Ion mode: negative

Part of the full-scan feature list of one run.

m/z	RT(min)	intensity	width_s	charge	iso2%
372.047	1.50	3.8e2	4	-	-
563.928	1.50	2.3e2	4	-	-
926.004	1.50	1.9e2	4	-	-
560.930	1.50	1.6e2	6	-	-
436.372	1.50	1.6e2	3	-	-
561.926	1.50	1.6e2	4	-	-
562.930	1.50	1.4e2	5	-	-
565.925	1.50	1.2e2	6	-	-
557.930	1.50	1.1e2	5	-	-
559.925	1.50	1.1e2	3	-	-
534.966	1.50	8.5e1	6	-	-
530.968	1.50	6.9e1	7	-	-
589.935	1.50	3.9e1	4	-	-
491.969	1.51	1.6e2	4	1	55
537.970	1.51	1.4e2	8	1	56
560.921	1.51	8.4e1	8	-	-
639.889	1.51	4.3e1	4	-	-
495.970	1.51	3.1e1	5	-	-
488.959	1.51	2.8e1	5	-	-
650.898	1.51	1.9e1	4	-	-
682.888	1.53	2.0e1	6	-	-
116.931	1.55	1.7e1	12	-	-
160.895	1.58	5.4e1	57	-	-
146.902	1.60	1.9e1	8	-	-
248.942	1.62	2.7e1	9	-	-
402.951	1.63	9.2e1	5	-	-
115.005	1.63	5.2e1	5	-	-
158.893	1.63	2.7e1	9	-	-
164.900	1.65	3.3e1	20	-	-
250.945	1.65	2.9e1	10	-	-
257.898	1.65	1.7e1	7	-	-
159.896	1.68	4.4e1	49	-	-
246.943	1.68	2.5e1	17	-	-
302.793	1.72	1.7e1	15	-	-
250.947	1.77	2.8e1	19	-	-
144.898	1.77	2.1e1	5	-	-
146.897	1.77	2.0e1	7	-	-
304.785	1.77	1.9e1	16	-	-
246.939	1.79	2.4e1	19	-	-
305.793	1.79	1.8e1	12	-	-
248.942	1.80	3.2e1	15	-	-
438.036	1.84	2.5e1	5	-	-
611.147	1.89	3.6e1	5	-	-
159.895	1.92	5.3e1	77	-	-
340.107	1.92	1.7e1	4	-	-
645.190	1.94	8.9e1	11	-	-
515.167	1.94	3.5e1	6	-	-
137.009	1.96	2.0e1	25	-	-
450.059	1.97	1.6e3	5	-	-
452.059	1.97	3.5e2	5	1	-
451.068	1.97	3.5e2	7	-	-
146.902	2.01	2.1e1	18	-	-
685.181	2.02	5.0e1	6	-	-
164.897	2.02	3.4e1	54	-	-
568.087	2.04	9.1e1	5	-	-
158.896	2.06	3.1e1	23	-	-
302.787	2.06	1.9e1	16	-	-
436.047	2.09	2.6e1	17	-	-
305.788	2.16	2.1e1	7	-	-
250.944	2.18	2.5e1	8	-	-
161.896	2.19	3.6e1	70	-	-
306.786	2.23	1.7e1	12	-	-
536.120	2.28	1.2e2	4	-	-
160.895	2.33	4.6e1	22	-	-
538.132	2.35	1.1e2	4	-	-
306.793	2.35	1.7e1	8	-	-
466.073	2.36	8.0e1	4	-	-
190.885	2.43	1.7e1	8	-	-
144.897	2.47	1.8e1	9	-	-
161.896	2.48	3.6e1	48	-	-
156.897	2.52	4.2e1	100	-	-
116.929	2.53	2.5e1	40	-	-
406.033	2.55	7.2e2	3	-	-
408.034	2.55	1.5e2	6	-	-
463.054	2.55	9.3e1	3	-	-
477.031	2.57	8.2e1	7	1	-
479.043	2.57	6.5e1	4	-	-
436.048	2.62	4.4e1	11	-	-
146.902	2.65	2.9e1	15	-	-
144.900	2.70	1.7e1	14	-	-
138.056	2.72	4.8e1	3	-	-
436.039	2.74	5.0e1	7	-	-
246.941	2.75	2.0e1	17	-	-
478.090	2.82	1.6e3	3	1	21
164.897	2.84	3.9e1	21	-	-
302.793	2.84	1.7e1	26	-	-
250.944	2.86	2.8e1	9	-	-
246.938	2.87	2.2e1	26	-	-
137.009	2.89	2.1e1	35	-	-
436.044	2.92	6.0e1	15	-	-
158.895	2.92	3.8e1	71	-	-
250.948	2.94	2.3e1	10	-	-
248.944	2.96	2.2e1	8	-	-
144.896	2.98	2.2e1	8	-	-
304.794	3.04	1.6e1	6	-	-
250.947	3.06	1.8e1	5	-	-
899.024	3.08	6.4e2	3	1	-
894.017	3.08	3.8e2	3	-	-
551.930	3.08	2.6e1	3	-	-
636.917	3.08	2.5e1	4	-	-
421.058	3.09	2.6e3	4	-	-
422.049	3.09	2.6e3	4	-	-
423.058	3.09	4.2e2	4	-	-
436.048	3.09	3.6e2	6	1	19
545.933	3.09	2.2e2	3	-	-
521.977	3.09	1.5e2	4	1	-
323.138	3.11	2.9e2	3	-	-
621.882	3.11	3.9e1	4	-	-
250.941	3.21	2.3e1	4	-	-
784.167	3.25	2.8e1	7	-	-
246.943	3.32	2.0e1	8	-	-
493.109	3.37	1.7e3	4	-	-
494.110	3.37	1.5e3	4	-	-
492.106	3.38	2.2e3	5	-	-
448.062	3.38	1.8e3	4	-	-
449.056	3.38	1.3e3	4	1	-
502.980	3.38	1.7e2	3	-	-
574.942	3.38	1.3e2	4	-	-
463.061	3.38	5.9e1	4	-	-
385.119	3.40	1.5e2	3	-	-
137.010	3.40	2.5e1	23	-	-
164.897	3.42	3.6e1	47	-	-
156.896	3.45	4.8e1	68	-	-
116.929	3.45	2.6e1	19	-	-
158.892	3.45	2.5e1	9	-	-
146.900	3.52	2.4e1	83	-	-
755.212	3.54	2.7e2	3	-	-
146.935	3.60	2.4e1	10	-	-
144.900	3.60	2.1e1	36	-	-
143.903	3.62	1.8e1	8	-	-
248.943	3.64	2.3e1	41	-	-
739.213	3.72	5.5e3	3	1	13
841.139	3.72	4.7e2	3	-	-
843.143	3.72	2.1e2	4	-	-
840.143	3.72	8.1e1	4	-	-
434.064	3.77	1.4e3	4	1	-
450.062	3.77	3.1e2	3	-	-
422.063	3.79	5.3e2	4	-	-
304.793	3.79	1.7e1	18	-	-
386.121	3.81	1.4e3	4	1	-
205.049	3.81	6.1e2	4	-	-
223.063	3.81	3.9e2	3	-	-
529.011	3.81	3.6e2	3	-	-
525.011	3.81	2.2e2	5	-	-
535.045	3.81	2.1e2	5	-	-
206.059	3.81	1.1e2	4	-	-
265.076	3.81	9.6e1	3	-	-
443.049	3.81	8.6e1	4	-	-
632.951	3.81	7.1e1	5	-	-
636.970	3.81	7.0e1	4	-	-
631.956	3.81	7.0e1	5	-	-
487.041	3.81	6.2e1	4	-	-
629.947	3.81	3.5e1	4	-	-
116.930	3.81	3.3e1	20	-	-
530.032	3.83	3.5e2	5	-	-
161.895	3.86	2.8e1	21	-	-
248.944	3.88	2.2e1	41	-	-
143.900	3.89	1.8e1	9	-	-
246.937	3.89	1.8e1	8	-	-
478.071	3.91	7.9e2	6	-	-
873.171	3.91	2.1e2	3	-	-
509.058	3.91	1.5e2	3	-	-
505.051	3.91	3.4e1	4	-	-
551.181	3.93	2.2e2	4	-	-
389.130	3.93	1.9e2	3	-	-
481.059	3.93	1.1e2	6	-	-
158.895	3.93	3.3e1	53	-	-
385.115	3.94	1.1e3	4	1	-
205.052	3.94	1.2e2	7	-	-
223.066	3.94	7.0e1	5	-	-
609.148	3.96	1.0e3	3	-	-
681.241	3.96	1.6e2	3	-	-
712.077	3.96	4.7e1	4	-	-
431.196	3.98	2.1e2	4	-	-
739.200	3.98	2.2e1	11	-	-
650.092	4.00	2.3e1	6	-	-
879.324	4.00	2.3e1	7	-	-
389.128	4.01	1.6e2	4	-	-
143.895	4.01	1.6e1	12	-	-
1341.343	4.13	1.4e2	5	1	-
648.170	4.13	8.8e1	6	2	-
164.898	4.15	3.4e1	11	-	-
146.940	4.17	1.7e1	22	-	-
659.124	4.18	2.9e2	4	-	-
133.015	4.18	5.8e1	5	-	-
302.789	4.18	2.5e1	10	-	-
447.053	4.18	1.8e1	8	-	-
389.128	4.22	5.8e1	5	-	-
144.901	4.22	1.9e1	48	-	-
593.153	4.25	3.6e3	4	1	10
737.044	4.25	1.0e2	5	-	-
692.077	4.25	9.8e1	3	-	-
335.049	4.25	3.1e1	5	-	-
695.079	4.27	9.5e1	5	-	-
164.896	4.28	4.3e1	27	-	-
140.901	4.30	1.9e1	23	-	-
158.893	4.34	2.7e1	19	-	-
739.208	4.35	6.4e1	7	-	-
479.069	4.49	1.6e3	4	1	-
447.056	4.49	1.3e3	3	-	-
578.994	4.49	2.7e2	4	-	-
509.059	4.49	2.2e2	3	-	-
1489.137	4.49	1.8e2	3	-	-
680.913	4.49	9.4e1	5	-	-
580.994	4.51	1.3e2	4	-	-
571.994	4.51	9.5e1	4	-	-
533.991	4.51	5.0e1	4	-	-
739.215	4.52	6.5e1	6	-	-
543.060	4.52	5.4e1	5	-	-
161.895	4.56	2.8e1	8	-	-
164.900	4.57	3.3e1	8	-	-
725.086	4.59	4.5e2	3	-	-
677.086	4.59	2.7e2	4	-	-
721.049	4.59	2.2e2	3	-	-
681.081	4.59	1.9e2	3	-	-
680.090	4.59	1.3e2	3	-	-
724.057	4.59	9.9e1	6	-	-
783.003	4.59	4.5e1	5	-	-
730.077	4.59	1.7e1	6	-	-
577.160	4.61	1.2e4	3	1	-
991.242	4.64	5.0e1	9	1	-
521.211	4.66	2.5e2	3	-	-
974.237	4.68	2.6e1	6	-	-
161.899	4.69	3.4e1	8	-	-
140.903	4.69	1.9e1	22	-	-
156.898	4.71	4.9e1	44	-	-
718.282	4.74	2.7e1	9	-	-
250.943	4.74	2.0e1	14	-	-
146.898	4.80	2.1e1	12	-	-
649.185	4.81	6.6e1	10	-	-
729.079	4.86	1.3e2	8	-	-
481.974	4.86	8.3e1	6	-	-
505.141	4.86	7.0e1	6	-	-
222.053	4.86	5.8e1	10	-	-
874.966	4.86	4.5e1	4	-	-
757.071	4.86	2.5e1	5	-	-
833.991	4.86	2.4e1	7	-	-
735.077	4.88	1.8e3	4	1	44
679.155	4.88	1.4e3	3	-	-
732.069	4.88	1.1e3	4	-	-
677.139	4.88	9.9e2	5	-	-
733.073	4.88	8.6e2	5	-	-
340.081	4.88	7.7e2	5	-	-
224.069	4.88	7.1e2	4	-	-
1077.155	4.88	5.4e2	3	-	-
807.038	4.88	5.3e2	4	-	-
805.031	4.88	4.0e2	6	1	-
804.038	4.88	3.9e2	3	-	-
438.999	4.88	3.8e2	4	1	52
801.041	4.88	2.7e2	6	-	-
1073.151	4.88	2.5e2	4	-	-
225.068	4.88	1.7e2	4	-	-
740.075	4.88	1.6e2	5	-	-
741.074	4.88	1.4e2	4	-	-
115.004	4.88	1.1e2	4	-	-
164.050	4.88	9.7e1	4	-	-
338.073	4.88	7.3e1	4	-	-
839.003	4.88	6.4e1	7	-	-
835.004	4.88	6.0e1	4	1	-
208.040	4.88	5.9e1	6	-	-
478.965	4.88	5.7e1	7	-	-
1204.053	4.88	5.3e1	6	-	-
877.976	4.88	5.2e1	7	1	104
875.960	4.88	4.6e1	4	-	-
876.972	4.88	4.4e1	5	-	-
1136.065	4.88	3.8e1	7	-	-
514.954	4.88	3.4e1	4	-	-
561.132	4.88	3.3e1	4	-	-
163.042	4.88	2.4e1	3	-	-
871.963	4.88	2.0e1	7	-	-
190.890	4.88	1.9e1	15	-	-
188.892	4.88	1.7e1	7	-	-
836.998	4.90	9.7e1	7	-	-
443.001	4.90	8.5e1	5	-	-
395.011	4.90	3.8e1	4	-	-
480.983	4.90	3.5e1	9	-	-
179.068	4.90	2.5e1	7	-	-
582.883	4.90	2.3e1	4	-	-
892.061	4.90	1.7e1	8	-	-
588.922	4.91	8.3e1	7	-	-
577.161	4.93	1.4e2	3	-	-
223.059	4.95	9.3e2	5	-	-
339.076	4.95	5.2e2	4	-	-
133.014	4.95	3.6e2	5	-	-
494.087	5.00	2.4e2	5	1	-
250.949	5.02	2.1e1	15	-	-
161.895	5.03	3.8e1	24	-	-
158.894	5.05	2.9e1	29	-	-
137.011	5.08	1.8e1	35	-	-
142.899	5.08	1.6e1	11	-	-
469.215	5.10	7.5e1	5	-	-
416.109	5.12	2.0e2	4	-	-
144.899	5.14	2.6e1	12	-	-
143.900	5.20	1.9e1	68	-	-
121.031	5.22	4.5e1	4	-	-
577.161	5.24	1.9e2	8	1	11
633.083	5.24	2.1e1	6	-	-
248.941	5.24	1.7e1	14	-	-
462.096	5.27	1.6e3	4	1	21
478.093	5.27	4.5e2	4	-	-
591.176	5.41	1.0e3	5	1	-
140.903	5.41	1.9e1	29	-	-
693.105	5.42	1.4e2	6	-	-
164.900	5.42	3.7e1	8	-	-
158.894	5.42	3.1e1	16	-	-
725.212	5.44	1.4e2	3	-	-
161.896	5.46	4.0e1	84	-	-
137.010	5.48	1.8e1	34	-	-
190.889	5.48	1.7e1	8	-	-
142.899	5.48	1.7e1	16	-	-
148.900	5.51	1.8e1	6	-	-
535.317	5.51	1.7e1	5	-	-
146.901	5.58	3.2e1	46	-	-
758.239	5.58	1.9e1	7	-	-
143.905	5.58	1.8e1	8	-	-
140.899	5.58	1.7e1	13	-	-
102.948	5.63	1.7e1	8	-	-
713.239	5.66	2.5e1	3	-	-
577.165	5.71	1.0e2	5	-	-
156.898	5.71	4.6e1	13	-	-
735.072	5.73	1.4e2	6	-	-
734.072	5.73	1.3e2	5	-	-
697.095	5.73	5.3e1	4	-	-
492.114	5.73	3.7e1	6	-	-
623.159	5.73	2.5e1	5	-	-
248.943	5.73	1.9e1	20	-	-
591.174	5.75	3.9e3	5	1	10
693.104	5.75	5.1e2	5	1	45
736.093	5.75	2.6e2	7	-	-
737.083	5.75	2.1e2	6	-	-
691.105	5.75	1.4e2	9	1	-
841.025	5.75	1.2e2	4	-	-
731.071	5.75	7.9e1	5	-	-
739.071	5.75	7.2e1	5	-	-
955.943	5.75	2.0e1	4	-	-
807.317	5.76	1.1e2	3	-	-
158.893	5.76	2.8e1	14	-	-
164.898	5.78	3.9e1	22	-	-
143.902	5.78	2.0e1	14	-	-
137.009	5.78	2.0e1	12	-	-
137.013	5.93	2.1e1	12	-	-
160.895	5.95	6.4e1	312	-	-
633.256	5.97	3.7e1	5	-	-
487.131	6.00	5.6e1	5	-	-
580.045	6.00	4.6e1	4	-	-
476.110	6.02	2.2e3	4	1	20
492.108	6.02	6.9e2	4	1	17
353.106	6.02	3.5e1	5	-	-
146.901	6.02	2.6e1	8	-	-
805.330	6.02	2.6e1	5	-	-
140.902	6.04	2.3e1	55	-	-
591.175	6.07	2.2e2	9	1	-
162.894	6.07	7.2e1	9	-	-
145.899	6.07	1.8e1	17	-	-
115.922	6.10	2.3e1	46	-	-
143.900	6.12	2.2e1	32	-	-
146.941	6.12	1.7e1	8	-	-
144.900	6.14	2.8e1	58	-	-
521.169	6.14	1.9e1	5	-	-
156.896	6.16	5.1e1	108	-	-
164.896	6.16	4.4e1	26	-	-
933.173	6.16	3.5e1	6	-	-
993.115	6.16	3.0e1	5	-	-
892.190	6.16	2.9e1	6	-	-
190.890	6.16	1.9e1	7	-	-
148.905	6.16	1.8e1	14	-	-
789.266	6.17	8.3e2	6	1	-
551.182	6.17	5.2e2	6	1	-
845.191	6.17	9.0e1	5	1	67
888.188	6.17	5.4e1	6	1	49
889.193	6.17	4.9e1	7	-	-
934.170	6.17	4.5e1	6	-	-
792.272	6.17	3.4e1	7	-	-
158.896	6.17	3.3e1	43	-	-
843.182	6.17	2.1e1	4	-	-
891.201	6.19	7.3e1	6	-	-
389.131	6.19	4.2e1	6	-	-
759.261	6.19	3.5e1	7	-	-
491.162	6.19	2.8e1	7	-	-
990.102	6.19	2.2e1	6	-	-
591.176	6.21	9.1e2	6	1	10
821.327	6.21	7.8e1	7	-	-
736.088	6.21	5.9e1	4	1	-
732.102	6.21	2.7e1	5	-	-
246.941	6.21	1.8e1	12	-	-
519.327	6.26	4.9e1	7	1	-
302.791	6.27	2.0e1	30	-	-
102.948	6.31	1.7e1	7	-	-
164.899	6.34	3.5e1	22	-	-
248.943	6.36	2.0e1	27	-	-
845.193	6.39	3.7e1	9	-	-
137.011	6.39	2.2e1	37	-	-
551.182	6.41	2.3e2	6	1	-
491.163	6.41	3.4e1	4	-	-
431.138	6.41	1.8e1	7	-	-
891.190	6.43	2.3e1	9	-	-
389.126	6.44	2.7e1	7	-	-
161.894	6.46	3.5e1	12	-	-
144.898	6.48	2.3e1	14	-	-
143.900	6.48	1.7e1	12	-	-
